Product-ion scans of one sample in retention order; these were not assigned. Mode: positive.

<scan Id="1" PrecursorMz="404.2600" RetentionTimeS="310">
<mz_array>99.1194 109.0992 113.0495 123.0948 137.0379 153.1171 155.1315 157.1346 169.1110 183.1923 195.1730 205.1811 213.1539 223.2451 241.1871 283.1907 301.2460 307.2253 323.2343 325.4002 330.3210 341.2276 359.2318 369.3627 372.3900 373.1950 386.3565 387.3040</mz_array>
<intensity_array>537 454 465 938 539 690 464 645 1089 597 563 456 897 823 485 871 748 1141 2583 432 1056 10000 8496 1093 1041 1261 3809 1707</intensity_array>
</scan>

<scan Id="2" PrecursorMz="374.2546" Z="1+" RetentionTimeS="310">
<mz_array>99.0447 101.0757 115.0936 123.1049 139.1512 155.1229 157.1371 169.1190 170.1725 171.1039 234.9986 243.2092 244.2412 262.1824 294.2014 301.2750 311.2803 312.2236 315.2184 317.2656 329.3362 330.2425 339.2599 340.2595 343.1749 357.2724 358.2777</mz_array>
<intensity_array>606 231 219 264 247 1138 213 8218 1399 853 820 310 587 1163 220 521 295 911 333 499 232 615 504 319 873 10000 1272</intensity_array>
</scan>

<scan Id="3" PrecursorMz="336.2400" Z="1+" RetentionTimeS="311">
<mz_array>99.0883 123.0934 139.0651 252.2337 262.2455 273.2343 278.2640 290.3286 291.2430 300.2206 304.1720 318.2997 319.2630</mz_array>
<intensity_array>476 389 368 373 970 1559 227 414 1099 1164 717 10000 830</intensity_array>
</scan>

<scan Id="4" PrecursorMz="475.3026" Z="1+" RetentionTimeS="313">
<mz_array>123.0680 155.0681 170.1120 181.0806 185.1741 192.0459 215.1628 267.1256 299.1592 315.1724 373.2738 381.3000 387.1841 394.2873 398.4374 399.3834 401.3627 412.3630 415.2812 417.2123 430.2428 439.1574 443.3933 457.3275 458.2715 466.4469 469.4850 470.1400</mz_array>
<intensity_array>2316 924 1146 2347 656 575 1914 566 1075 599 578 600 818 584 529 938 737 1304 1255 2091 1028 740 1761 9854 2437 1708 10000 991</intensity_array>
</scan>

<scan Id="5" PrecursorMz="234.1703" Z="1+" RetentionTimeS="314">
<mz_array>72.0233 85.0151 113.1374 139.1504 149.0431 150.0391 151.1251 157.0789 163.0057 164.1804 171.1930 173.1964 174.0983 175.1474 178.1088 185.1268 186.2336 188.0665 190.1499 191.1330 192.2030 193.1259 199.1158 202.1664 206.1979 216.1712 217.0920 218.1071</mz_array>
<intensity_array>229 237 617 2891 316 382 290 229 242 238 471 698 372 465 631 10000 444 408 303 332 582 355 370 8740 724 3972 3188 258</intensity_array>
</scan>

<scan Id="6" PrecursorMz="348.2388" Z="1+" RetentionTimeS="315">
<mz_array>99.1001 111.1433 113.0402 123.0646 125.1029 127.1219 139.1216 157.1320 167.1537 169.1748 171.1741 185.1368 211.1490 216.2208 227.1103 232.2630 235.2285 245.2388 251.2115 267.1359 274.2610 285.0904 303.2379 312.2246 313.2607 316.0623 330.2694 331.1895</mz_array>
<intensity_array>929 570 3206 1388 526 2231 1292 368 1013 445 414 3340 602 627 1350 569 1243 1219 395 1703 557 3896 1832 563 459 497 10000 942</intensity_array>
</scan>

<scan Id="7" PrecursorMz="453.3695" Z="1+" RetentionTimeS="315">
<mz_array>208.1859 210.2641 211.1997 226.2200 227.2683 244.2304 408.3557 417.4468 418.4245 435.4458 436.4241</mz_array>
<intensity_array>378 6455 221 1997 3193 3035 225 861 466 10000 2224</intensity_array>
</scan>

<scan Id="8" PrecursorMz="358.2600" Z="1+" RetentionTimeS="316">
<mz_array>95.0725 123.1461 137.1191 145.0680 155.1091 161.0941 179.1751 181.0874 195.1581 197.0943 228.2487 255.2688 260.2509 267.2522 277.2959 281.2165 295.2278 298.2014 299.2282 300.2664 312.3086 313.2423 322.3345 323.2343 326.1817 340.2980 341.2520 349.7723</mz_array>
<intensity_array>1023 663 2435 814 4535 724 725 747 924 568 721 699 765 650 2057 820 7454 671 3884 1060 788 10000 918 2546 1503 5883 5147 767</intensity_array>
</scan>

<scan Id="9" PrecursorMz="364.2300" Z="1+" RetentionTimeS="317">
<mz_array>97.0725 99.1019 111.1432 113.0571 123.0127 157.1512 171.1161 235.1711 239.1235 247.2338 248.2074 262.1696 279.2077 280.1207 283.1472 292.2688 301.1775 304.2338 318.3970 319.2191 320.2079 322.2745 328.2563 329.1760 332.2327 346.2177 347.1780 355.7784</mz_array>
<intensity_array>930 833 793 1174 1219 592 599 587 2379 700 1135 751 4858 854 600 795 3494 659 981 2480 1798 825 1598 1511 2546 10000 2993 605</intensity_array>
</scan>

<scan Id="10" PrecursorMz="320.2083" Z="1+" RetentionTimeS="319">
<mz_array>95.1321 99.1027 113.0485 115.1487 123.1419 125.0639 127.1032 143.1728 155.1753 157.1452 163.1977 167.1690 185.1126 195.1950 204.1178 221.2624 227.1215 235.2930 237.2869 245.0522 247.2997 262.2701 274.2207 284.2208 285.2079 301.2450 302.3651 303.2382</mz_array>
<intensity_array>555 1676 1196 1791 426 1019 525 746 500 1486 613 398 772 635 286 364 1295 824 419 2400 337 318 899 541 3256 549 9648 10000</intensity_array>
</scan>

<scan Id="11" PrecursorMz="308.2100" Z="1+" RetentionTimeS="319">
<mz_array>162.1538 164.1308 195.1961 204.1421 205.1199 235.2298 236.1479 248.3080 249.1995 250.2899 251.1401 252.2799 262.2476 263.2178 267.1390 272.3197 280.3084 290.2930 291.2831 291.9702</mz_array>
<intensity_array>355 241 202 204 273 231 205 579 400 842 360 265 1036 764 249 437 419 10000 4167 202</intensity_array>
</scan>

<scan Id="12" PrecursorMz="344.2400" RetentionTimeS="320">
<mz_array>169.1214 171.1919 263.1848 281.1842 299.2100 309.3492 312.2866 326.3123 327.2689</mz_array>
<intensity_array>223 215 331 2012 10000 319 403 1449 4707</intensity_array>
</scan>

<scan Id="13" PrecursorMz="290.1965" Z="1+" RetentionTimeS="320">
<mz_array>102.1401 109.0643 111.0442 126.8595 127.0761 128.0707 135.0799 148.1807 169.0861 185.1174 201.0468 202.0494 219.0571 220.0597 227.1268 233.1647 244.0595 262.2267 272.1642 272.2095</mz_array>
<intensity_array>908 898 2013 808 2196 10000 1117 875 6972 1350 2577 7527 1856 3517 1966 1331 1092 1298 1358 1700</intensity_array>
</scan>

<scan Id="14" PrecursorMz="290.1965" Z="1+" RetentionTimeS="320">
<mz_array>95.1069 113.1052 127.1159 128.0869 145.1250 169.1359 171.0908 185.1864 188.9486 204.0880 213.1884 216.2280 227.1135 230.2556 231.2542 232.2442 233.1618 234.1554 245.1489 246.2719 248.2126 254.2313 255.1838 258.1273 262.2876 272.2053 273.1790 274.1642</mz_array>
<intensity_array>516 486 721 2063 451 1080 2441 507 400 460 539 387 3074 1317 721 621 598 497 1561 400 466 589 2383 869 897 3960 10000 443</intensity_array>
</scan>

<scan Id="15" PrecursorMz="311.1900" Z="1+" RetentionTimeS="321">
<mz_array>113.0943 123.0987 137.1334 139.1514 149.0722 168.9783 177.1829 179.1818 181.1533 191.1664 193.1927 195.1704 211.1336 223.2371 237.1332 239.1398 251.1990 252.2083 253.2653 255.1440 265.2935 267.2359 269.1599 275.1906 279.2286 283.2542 293.2235 294.2885</mz_array>
<intensity_array>279 320 285 551 368 339 462 310 457 526 285 416 420 762 1992 280 1965 303 2001 1046 848 947 304 1078 776 365 10000 671</intensity_array>
</scan>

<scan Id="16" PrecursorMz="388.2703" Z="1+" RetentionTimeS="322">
<mz_array>97.1106 155.2029 157.1264 171.1985 183.1923 197.2205 207.1302 225.2063 249.3062 251.1378 265.2286 267.2968 269.2347 283.2834 285.2612 307.2655 314.2744 325.2833 328.3358 330.2599 343.3021 353.2880 356.3252 370.3206 371.3447</mz_array>
<intensity_array>287 210 258 506 213 358 220 203 255 211 366 411 335 342 518 784 535 6431 427 244 1876 692 677 1825 10000</intensity_array>
</scan>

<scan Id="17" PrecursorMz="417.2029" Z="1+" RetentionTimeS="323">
<mz_array>156.9861 169.1487 170.1341 181.1012 208.2161 213.1478 225.1697 227.1789 301.2774 336.2957 343.2735 353.2511 354.3551 357.2742 359.1471 367.2425 371.2237 372.2389 373.3010 381.2785 382.2998 385.2247 389.4284 398.2787 399.3013 400.2901 408.0451 408.8933</mz_array>
<intensity_array>574 1079 1138 587 704 507 668 515 561 711 515 1750 2236 811 1436 707 1536 3813 531 1121 1149 3708 1373 1926 10000 3066 721 1813</intensity_array>
</scan>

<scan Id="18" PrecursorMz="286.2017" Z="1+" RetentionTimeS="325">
<mz_array>97.0856 101.0777 113.0698 116.1105 123.1084 130.0568 140.1123 141.1230 154.1150 156.1653 169.1564 170.1275 170.8754 172.1505 188.1559 207.1697 211.2351 223.2571 226.1712 228.2505 233.1341 236.1503 240.2797 241.1797 251.2125 254.1752 268.2706 269.2104</mz_array>
<intensity_array>403 1370 287 236 374 290 202 522 753 1761 803 6108 264 334 10000 393 312 310 306 300 324 408 235 938 1783 1556 3215 6890</intensity_array>
</scan>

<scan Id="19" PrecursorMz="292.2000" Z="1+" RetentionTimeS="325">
<mz_array>115.0320 119.8994 131.1011 137.0727 182.0756 183.2322 200.2087 205.1937 208.2249 209.1609 210.1660 216.2383 218.2046 229.1201 231.1875 232.2592 234.2377 235.2049 245.1743 246.2679 247.2082 249.0844 250.2396 256.2723 257.2027 260.1392 274.2567 275.2321</mz_array>
<intensity_array>744 282 330 330 302 266 291 527 887 3517 253 342 799 417 384 674 740 339 315 964 823 404 645 748 419 287 10000 2786</intensity_array>
</scan>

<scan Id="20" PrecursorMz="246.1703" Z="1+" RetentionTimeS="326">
<mz_array>93.0624 96.8781 102.0898 120.0823 124.9714 124.9896 138.0994 140.1028 148.0771 150.0645 153.0462 163.0504 168.0718 173.0992 187.0972 188.1068 189.1161 196.1075 201.1251 202.0489 204.0923 219.1128 224.9485 228.1011 228.1361 228.1570</mz_array>
<intensity_array>522 566 526 675 589 633 925 739 562 712 618 1331 10000 691 1201 3696 807 624 755 745 900 8034 513 1061 2299 1123</intensity_array>
</scan>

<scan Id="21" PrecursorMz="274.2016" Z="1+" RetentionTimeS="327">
<mz_array>172.2207 197.2084 211.1722 214.1374 216.1622 218.2446 229.1783 230.1407 239.2084 242.2279 256.2368 257.1895 258.1950</mz_array>
<intensity_array>316 465 1458 272 203 369 2905 233 1531 365 2859 10000 280</intensity_array>
</scan>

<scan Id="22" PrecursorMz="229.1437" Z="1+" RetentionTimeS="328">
<mz_array>90.8595 115.0551 126.0915 130.0513 155.0708 202.0867 213.1149</mz_array>
<intensity_array>2881 3395 5169 3706 3664 10000 7075</intensity_array>
</scan>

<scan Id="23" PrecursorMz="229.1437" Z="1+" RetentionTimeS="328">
<mz_array>96.1207 99.0686 102.9683 114.1055 127.0590 130.0649 141.0879 147.1111 154.9705 159.1145 169.1543 176.2004 183.1578 186.1892 193.2427 194.1137 212.1885 213.1442</mz_array>
<intensity_array>261 381 1168 810 255 876 946 589 809 772 10000 1969 1029 425 338 999 964 620</intensity_array>
</scan>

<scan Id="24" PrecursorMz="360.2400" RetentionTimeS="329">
<mz_array>99.0517 123.1256 127.0326 128.0580 145.0760 146.0752 179.1591 207.2178 220.2535 225.2084 232.1659 237.2260 244.1961 249.0587 250.2411 251.1833 252.1544 267.1551 268.1476 279.2849 286.3384 297.2240 300.3138 315.2093 325.2470 328.3476 342.2798 343.2644</mz_array>
<intensity_array>934 982 2229 970 1276 555 524 638 504 1077 660 532 1047 1136 2588 3418 6426 2201 3591 682 1002 3438 680 3901 3022 779 10000 3948</intensity_array>
</scan>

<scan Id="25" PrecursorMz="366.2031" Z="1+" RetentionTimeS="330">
<mz_array>167.1044 218.1148 251.0748 264.1128 265.1443 302.1621 306.2388 320.2500 321.2376 322.2351 330.2027 334.2227 335.1269 348.2534 349.2093</mz_array>
<intensity_array>281 465 5215 334 416 544 219 1232 10000 257 204 8071 243 1490 483</intensity_array>
</scan>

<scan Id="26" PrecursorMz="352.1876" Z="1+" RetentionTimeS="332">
<mz_array>224.1861 225.1646 240.2982 250.2699 251.2743 268.1712 289.1736 292.2265 295.3248 307.2688 308.2952 309.3333 317.2796 320.2327 324.2823 334.2635 335.2810</mz_array>
<intensity_array>8433 1313 265 530 526 1768 334 247 409 596 10000 211 370 379 4648 1947 2194</intensity_array>
</scan>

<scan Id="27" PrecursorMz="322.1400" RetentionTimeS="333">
<mz_array>99.0954 101.1221 140.1189 141.1059 164.1983 183.0376 184.0656 187.2259 209.0660 220.1460 238.2034 247.2444 249.0882 259.2422 261.2401 262.2545 263.3226 276.1407 277.2074 278.2933 286.2597 287.2160 290.2116 294.1941 303.2933 304.2477 305.1461 305.9504</mz_array>
<intensity_array>909 557 10000 294 304 6127 465 767 2857 1260 705 494 3075 693 432 356 635 1036 4573 458 960 309 565 334 947 9096 3638 320</intensity_array>
</scan>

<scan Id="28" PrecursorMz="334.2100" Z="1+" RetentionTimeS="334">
<mz_array>99.1014 113.0485 115.1440 116.1243 123.0570 127.0976 153.1429 169.0287 171.1331 187.0626 209.1664 249.1184 250.1339 251.1670 253.1852 260.2202 271.1707 274.1689 275.1698 276.2112 288.1933 289.1385 293.2715 298.2274 299.1841 302.2383 316.2578 317.2737</mz_array>
<intensity_array>362 1080 316 308 414 408 370 1816 522 3232 522 2948 662 930 724 1066 1651 625 626 462 373 1873 319 430 844 524 10000 2461</intensity_array>
</scan>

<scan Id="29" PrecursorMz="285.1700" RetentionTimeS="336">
<mz_array>97.0650 98.9843 109.1016 113.0598 114.0915 123.1171 125.0000 125.0962 144.1015 160.9766 169.1330 183.1495 184.0602 186.9920 207.1383 222.9688 225.1620 253.1218 267.1432 267.1759</mz_array>
<intensity_array>868 2220 206 311 497 224 4412 439 373 7363 258 521 247 1385 251 10000 235 211 220 486</intensity_array>
</scan>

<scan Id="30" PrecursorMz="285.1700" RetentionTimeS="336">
<mz_array>97.1149 101.1011 113.0916 123.1367 125.1227 139.1788 144.1780 169.0922 171.1314 179.2179 187.1147 197.2248 201.1965 207.1196 211.2618 222.9861 225.2321 227.2637 229.2272 239.2673 240.1988 243.2706 249.2808 251.2595 253.2481 257.3144 267.2431 268.1975</mz_array>
<intensity_array>2362 855 710 559 627 436 496 1459 447 392 1110 647 596 3333 526 1646 4204 839 1154 1461 443 762 953 418 2406 767 10000 2378</intensity_array>
</scan>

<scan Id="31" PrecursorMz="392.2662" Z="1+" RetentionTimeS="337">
<mz_array>97.0648 99.0438 101.0596 105.0336 106.9519 109.1013 111.0426 111.0807 113.0599 115.0750 123.0806 137.0952 149.0235 150.0271 225.9712 239.1376 258.0796 269.1019 278.7335 334.2349</mz_array>
<intensity_array>4841 5591 2205 4870 1928 4558 2045 2780 5499 3304 4404 3373 10000 4762 1547 1723 2078 4164 1435 4274</intensity_array>
</scan>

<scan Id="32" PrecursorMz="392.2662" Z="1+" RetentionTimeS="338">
<mz_array>97.0594 99.1012 109.1443 111.1241 113.0796 123.0936 127.0945 137.1087 139.1114 141.0381 149.0389 156.9994 181.1074 269.1384 279.2437 280.2417 287.2784 295.2463 307.2814 311.2656 316.1778 329.1525 334.2748 347.2693 357.2854 360.1243 374.3050 375.1624</mz_array>
<intensity_array>1000 1027 611 569 1808 907 452 415 426 663 1367 554 405 1559 512 942 411 778 714 1224 419 5127 896 937 2844 1183 6812 10000</intensity_array>
</scan>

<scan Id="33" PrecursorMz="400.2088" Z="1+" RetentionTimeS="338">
<mz_array>97.0650 99.0443 113.0599 123.0809 126.0914 137.0963 139.0759 154.1228 156.1021 170.1421 179.1071 181.0968 187.1445 197.1177 199.1079 223.1084 252.0980 266.1140 267.0983 284.1253 284.1861 287.2349 292.1656 318.1448 340.1886 351.1559 368.1822 400.2137</mz_array>
<intensity_array>1007 545 474 823 543 619 526 749 6924 428 743 1294 473 635 10000 527 677 1732 857 942 466 585 789 2571 828 977 1484 920</intensity_array>
</scan>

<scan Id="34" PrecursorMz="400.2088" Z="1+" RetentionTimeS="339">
<mz_array>156.1062 181.0845 197.1194 199.1297 256.2297 302.2523 319.1803 337.2387 340.2257 350.2849 355.2421 364.3901 365.3396 368.2399 382.3196 383.2844</mz_array>
<intensity_array>365 260 238 5171 287 368 422 1285 4197 612 2053 238 494 10000 1387 542</intensity_array>
</scan>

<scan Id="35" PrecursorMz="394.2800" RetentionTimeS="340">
<mz_array>97.0952 99.0954 101.0566 113.0718 115.0952 121.1620 123.0965 141.1744 156.9748 171.2223 179.1674 278.2851 292.2100 293.1732 297.3181 320.3544 331.3665 334.3456 336.3274 349.3579 352.3154 358.2988 359.1941 362.2829 366.3111 376.3325 377.2524 385.7312</mz_array>
<intensity_array>1185 2471 774 474 754 910 1321 640 577 539 557 746 1270 615 1162 1169 1152 445 825 1332 474 488 635 1722 612 10000 2668 531</intensity_array>
</scan>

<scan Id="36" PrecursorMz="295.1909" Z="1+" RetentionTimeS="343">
<mz_array>95.0856 99.0445 109.0647 109.1014 113.0599 119.0853 123.0806 123.1170 125.0961 137.0961 149.1320 151.1117 159.1172 163.1114 179.1072 194.1174 209.1170 211.1088 219.1387 221.1163 235.1313 237.1105 237.1472 259.1698 277.1431 277.1785 277.2133 295.1878</mz_array>
<intensity_array>595 560 524 934 676 522 1808 535 609 987 455 972 458 427 610 586 1105 483 456 669 480 489 1097 926 591 1165 789 10000</intensity_array>
</scan>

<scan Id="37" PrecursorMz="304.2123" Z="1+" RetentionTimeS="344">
<mz_array>95.0852 99.0799 109.1014 113.0600 138.0315 149.0596 167.1059 170.9823 177.9666 202.0503 220.1082 244.1331 286.1445 286.1846 286.2787</mz_array>
<intensity_array>2843 2927 4200 8501 2936 7106 3798 2963 2825 8643 5243 5720 4026 10000 2869</intensity_array>
</scan>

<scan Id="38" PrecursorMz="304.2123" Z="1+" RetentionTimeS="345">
<mz_array>112.8606 121.1367 155.1569 158.1742 167.1616 169.1184 182.1932 183.1766 185.1372 200.1596 206.1946 215.0740 221.1439 223.2600 227.1679 230.1472 233.2794 241.2138 245.2339 246.3088 258.2432 259.2512 269.1718 272.0724 276.2424 286.2117 287.2351 290.7717</mz_array>
<intensity_array>305 701 414 393 578 1111 367 347 375 346 430 376 316 443 618 596 367 1223 1114 502 837 1115 2208 1215 941 10000 5840 340</intensity_array>
</scan>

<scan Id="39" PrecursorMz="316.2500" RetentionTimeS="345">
<mz_array>97.0651 111.0801 113.0597 115.0756 116.0789 125.0963 131.0708 139.1119 193.1210 195.1373 200.1278 203.1496 213.1462 216.0857 216.1211 217.1581 218.1391 221.1192 235.1701 239.1272 253.1795 256.1168 257.1769 260.1396 275.1744 281.1378 284.1120 287.8615</mz_array>
<intensity_array>887 966 2743 10000 4609 1272 1518 990 600 1318 2072 993 588 570 574 727 1076 661 2081 1348 5501 1822 910 1813 2341 876 2576 597</intensity_array>
</scan>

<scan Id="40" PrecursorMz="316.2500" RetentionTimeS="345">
<mz_array>88.1108 116.0264 169.0813 170.0757 171.1848 195.1156 200.1773 209.0945 213.1349 214.1321 217.0947 218.1470 235.2859 252.1819 253.1931 256.2317 257.2173 260.1338 263.1962 271.0992 281.2455 284.1975 298.2207 299.2298 316.2485</mz_array>
<intensity_array>210 532 304 421 211 460 324 244 4263 207 272 606 326 300 10000 438 251 459 233 4595 592 844 1992 3062 3511</intensity_array>
</scan>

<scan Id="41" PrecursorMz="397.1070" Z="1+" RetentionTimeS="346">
<mz_array>123.0593 181.0999 193.1553 195.1405 197.0775 227.2866 251.2931 265.1925 267.2446 279.3394 281.2448 293.2209 295.2371 296.2433 309.2837 323.2715 337.2614 338.2528 339.2892 351.3704 352.2583 353.2446 361.3811 364.2296 365.2678 378.3598 379.3188 380.3388</mz_array>
<intensity_array>606 598 563 598 775 1219 752 924 1111 1046 764 616 1124 1062 1057 914 2346 663 1803 1431 1691 547 775 1511 4030 2002 10000 3168</intensity_array>
</scan>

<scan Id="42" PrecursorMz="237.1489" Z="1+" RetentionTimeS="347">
<mz_array>99.0916 113.0795 121.1573 123.1094 125.1214 135.1050 137.1586 139.1044 149.1245 151.1696 153.1351 159.1274 161.1513 163.1638 167.0707 175.1539 177.1700 179.1377 181.1744 191.1615 193.2290 195.1797 201.1770 205.1321 209.1678 219.2345</mz_array>
<intensity_array>247 338 343 815 268 348 447 387 349 207 304 446 565 512 210 265 1520 3259 442 858 308 1271 1225 223 648 10000</intensity_array>
</scan>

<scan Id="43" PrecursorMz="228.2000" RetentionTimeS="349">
<mz_array>97.1097 109.1241 119.1486 128.9592 175.1348 193.1521 196.1341 210.1907 211.1363 212.1183</mz_array>
<intensity_array>258 386 215 266 3579 7690 853 1627 10000 263</intensity_array>
</scan>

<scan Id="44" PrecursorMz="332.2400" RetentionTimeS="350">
<mz_array>109.0689 111.1163 113.0487 123.1059 141.1634 151.1430 155.1441 169.1826 179.1241 185.1467 193.2434 209.1979 211.2596 219.2387 243.2402 251.2739 255.1499 258.2634 269.2498 272.2799 286.2082 287.2254 290.3336 297.3151 300.2838 304.2907 314.3303 315.3198</mz_array>
<intensity_array>541 316 2705 1260 361 3127 452 10000 286 331 223 490 448 731 301 1003 352 3357 4109 233 478 2939 533 1091 402 226 5869 3215</intensity_array>
</scan>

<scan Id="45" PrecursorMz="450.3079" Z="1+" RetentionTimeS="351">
<mz_array>99.0922 113.1054 123.0843 137.0950 139.0840 179.1254 181.1546 262.2806 295.2249 329.3138 345.3952 353.3613 362.3080 369.2668 374.4068 376.2539 387.3006 390.3833 391.3978 392.3411 405.2801 406.1786 415.2788 418.3775 432.4071 433.3246 441.3019 444.1817</mz_array>
<intensity_array>1224 769 4216 1941 881 871 1506 1704 1137 1421 786 1936 828 2379 1055 778 6372 1190 2013 5205 6128 774 1136 2269 10000 4580 1036 768</intensity_array>
</scan>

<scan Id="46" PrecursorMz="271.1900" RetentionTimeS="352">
<mz_array>96.1311 129.0591 137.1703 151.1610 153.1655 169.1812 183.0809 187.1667 197.2428 209.2531 211.1806 212.1170 213.1087 215.1925 225.2485 226.1905 227.2593 229.2524 235.2296 239.2935 243.2132 253.2372 254.3187</mz_array>
<intensity_array>642 262 482 797 212 7891 551 1783 582 263 5010 432 288 755 1643 439 222 473 1395 839 682 10000 4189</intensity_array>
</scan>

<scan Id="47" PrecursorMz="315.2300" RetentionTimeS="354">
<mz_array>97.1350 101.1205 115.0589 171.1461 184.2065 187.2138 197.2515 202.1843 214.2046 216.0930 217.1371 255.2122 256.2413 257.2129 259.2886 269.2960 271.2332 279.2621 283.1982 287.2057 297.2420</mz_array>
<intensity_array>865 210 10000 1152 339 266 208 2834 479 443 912 1011 571 505 2042 332 243 215 1310 251 3181</intensity_array>
</scan>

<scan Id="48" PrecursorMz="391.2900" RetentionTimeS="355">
<mz_array>105.8713 123.0810 138.1279 149.0235 167.0340 187.1069 212.1299 273.2245 289.2023 307.2134 373.2607</mz_array>
<intensity_array>208 277 1004 9058 1105 200 204 203 5267 10000 5938</intensity_array>
</scan>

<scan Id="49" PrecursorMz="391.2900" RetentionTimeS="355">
<mz_array>113.1216 138.1277 148.9985 167.0446 261.0448 279.1623 289.2481 307.2814 328.3574 331.2422 333.3867 345.3283 346.3670 355.3504 359.2558 373.3347 374.3075 382.8903</mz_array>
<intensity_array>1440 300 2803 746 920 3477 2952 1609 638 505 677 243 428 290 916 10000 1696 229</intensity_array>
</scan>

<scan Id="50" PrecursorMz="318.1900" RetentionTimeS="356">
<mz_array>97.1157 111.1409 113.0988 127.1036 137.0607 139.0441 146.0869 169.1356 171.1707 195.2487 197.1653 204.2138 215.2021 234.1466 237.2253 239.2290 258.2412 264.1886 272.2738 273.2120 282.2488 283.2424 286.2038 287.2867 290.1941 300.2551 301.2256</mz_array>
<intensity_array>282 201 257 294 251 247 220 266 225 223 203 201 222 341 315 502 269 342 712 1523 959 666 632 257 345 10000 2394</intensity_array>
</scan>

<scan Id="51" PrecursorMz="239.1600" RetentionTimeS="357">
<mz_array>88.0567 113.0423 123.1081 125.0875 133.1093 137.1053 151.1199 153.1506 155.1706 163.0976 177.1286 179.1804 181.1664 181.8735 193.1660 195.2081 197.2205 203.2292 207.1958 211.2024 221.2330</mz_array>
<intensity_array>1080 607 1097 265 745 233 309 294 404 1609 403 876 1080 211 867 284 1064 1175 377 492 10000</intensity_array>
</scan>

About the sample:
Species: Mus musculus; MERS coronavirus
Instrument: LTQ Orbitrap Velos
Dose: 5x10^4 pfu
Strain: C57BL/6J-hDPP4
Material: lung
Treatment: icMERS-CoV MA1 infection, 5x10^4 pfu
Method: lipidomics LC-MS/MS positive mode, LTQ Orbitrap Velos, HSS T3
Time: day 2
Data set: Mouse lung lipidome response to an icMERS coronavirus MM001
